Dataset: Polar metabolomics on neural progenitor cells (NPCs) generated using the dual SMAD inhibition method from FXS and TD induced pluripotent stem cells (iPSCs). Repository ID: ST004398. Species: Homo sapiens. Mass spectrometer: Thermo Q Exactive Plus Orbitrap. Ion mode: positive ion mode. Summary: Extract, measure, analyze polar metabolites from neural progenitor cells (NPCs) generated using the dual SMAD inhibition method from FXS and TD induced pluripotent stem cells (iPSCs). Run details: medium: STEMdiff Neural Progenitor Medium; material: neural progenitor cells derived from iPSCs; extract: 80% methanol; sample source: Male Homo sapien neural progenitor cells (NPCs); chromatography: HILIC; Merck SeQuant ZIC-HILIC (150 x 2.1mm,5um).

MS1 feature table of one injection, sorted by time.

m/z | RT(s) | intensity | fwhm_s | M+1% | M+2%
204.123 | 952 | 3.5e4 | 10 | - | -
389.345 | 953 | 3.9e4 | 7 | - | -
161.132 | 953 | 3.7e4 | 17 | - | -
83.050 | 954 | 3.5e4 | 29 | - | -
123.092 | 956 | 5.1e4 | 58 | - | -
315.272 | 956 | 3.8e4 | 9 | - | -
201.112 | 956 | 3.2e4 | 10 | - | -
408.272 | 959 | 4.9e4 | 12 | - | -
151.075 | 959 | 3.9e4 | 10 | - | -
155.982 | 959 | 3.8e4 | 33 | - | -
193.143 | 959 | 3.6e4 | 25 | - | -
246.170 | 960 | 4.9e4 | 59 | - | -
139.112 | 960 | 3.9e4 | 12 | - | -
202.918 | 960 | 3.2e4 | 14 | - | -
108.081 | 962 | 3.5e4 | 9 | - | -
179.990 | 963 | 4.9e4 | 24 | - | -
115.050 | 963 | 3.9e4 | 12 | - | -
253.216 | 963 | 3.4e4 | 22 | - | -
143.070 | 965 | 4.2e4 | 13 | - | -
93.070 | 965 | 4.2e4 | 13 | - | -
123.117 | 965 | 3.9e4 | 19 | - | -
251.070 | 965 | 3.3e4 | 10 | - | -
227.164 | 966 | 3.7e4 | 13 | - | -
161.082 | 966 | 3.3e4 | 32 | - | -
378.900 | 967 | 5.0e4 | 37 | - | -
171.157 | 967 | 4.2e4 | 23 | - | -
135.067 | 967 | 3.5e4 | 10 | - | -
193.108 | 969 | 4.8e4 | 29 | - | -
178.097 | 969 | 4.7e4 | 37 | - | -
124.004 | 969 | 3.4e4 | 7 | - | -
226.180 | 970 | 4.4e4 | 17 | - | -
325.143 | 970 | 4.2e4 | 39 | - | -
192.102 | 972 | 3.5e4 | 10 | - | -
142.097 | 973 | 3.9e4 | 16 | - | -
448.290 | 975 | 3.7e4 | 9 | - | -
275.175 | 976 | 3.9e4 | 14 | - | -
153.066 | 976 | 3.6e4 | 9 | - | -
476.851 | 976 | 3.5e4 | 23 | - | -
215.223 | 978 | 4.3e4 | 9 | - | -
223.154 | 978 | 3.7e4 | 13 | - | -
111.081 | 980 | 4.2e4 | 27 | - | -
171.157 | 985 | 4.1e4 | 16 | - | -
